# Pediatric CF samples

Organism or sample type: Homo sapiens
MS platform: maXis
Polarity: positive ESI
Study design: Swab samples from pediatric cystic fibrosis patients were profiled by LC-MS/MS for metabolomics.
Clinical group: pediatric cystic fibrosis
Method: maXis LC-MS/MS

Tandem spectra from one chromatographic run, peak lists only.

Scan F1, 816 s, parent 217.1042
105.0338:35 119.0830:10 131.9750:10 134.0732:12 136.0473:16 143.8590:11 153.0108:13 160.9935:25 162.9931:13 178.9998:29 181.0046:14 197.0121:45 198.0840:12 215.0222:100

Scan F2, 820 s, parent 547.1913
113.9630:7 115.9597:7 133.9659:9 233.0716:9 337.1045:100 338.1084:17 370.3474:7 399.0854:8 417.0771:7 418.0811:6 486.3025:6 491.0970:6 517.9937:6 536.7926:8

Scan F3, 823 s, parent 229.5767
84.9593:16 101.9621:7 105.0351:100 132.9571:8 137.0713:11 146.9867:9 148.9761:8 149.0582:48 160.9866:14 163.9619:7 167.9685:7 176.8795:8 188.1196:8 197.0133:9

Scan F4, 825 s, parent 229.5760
97.9318:8 105.0349:100 106.0328:14 136.0479:8 149.0571:64 150.0602:6 151.9383:7 162.8332:7 194.9679:9 198.0110:7 199.0434:7 199.1201:8 215.0186:16 222.9136:8

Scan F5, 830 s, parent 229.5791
99.9843:6 100.9571:6 105.0328:100 105.0628:6 111.9687:6 113.9618:13 115.9606:9 134.0110:6 149.0586:50 191.0177:7 195.8419:6 197.0238:10 200.0040:7 215.0202:12

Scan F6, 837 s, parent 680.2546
157.0479:2 313.0630:3 337.1049:52 338.1081:14 365.1350:100 366.1385:30 367.1038:3 389.9413:3 469.0591:4 470.0453:4 482.7210:2 487.8652:3 568.8207:2 633.0468:2

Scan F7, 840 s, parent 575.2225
261.1074:40 296.8992:10 337.1040:100 338.1035:23 365.1393:73 366.1544:10 369.8147:9 377.1035:9 387.0303:9 422.2787:15 422.9084:9 460.7599:9 506.2206:9 516.9595:7

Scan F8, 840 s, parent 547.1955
233.0801:17 234.0719:4 267.0509:4 312.8311:5 318.8599:5 337.1025:100 338.1073:22 339.1169:6 358.8724:4 386.8615:4 392.7585:5 396.9573:4 433.7469:5 451.8743:4

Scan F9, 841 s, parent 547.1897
149.9860:3 153.9824:5 176.9712:4 233.0786:10 337.1023:100 338.1071:36 372.0695:3 384.8459:4 385.1002:5 399.0591:4 424.4706:4 450.7955:3 452.1509:3 519.0354:4
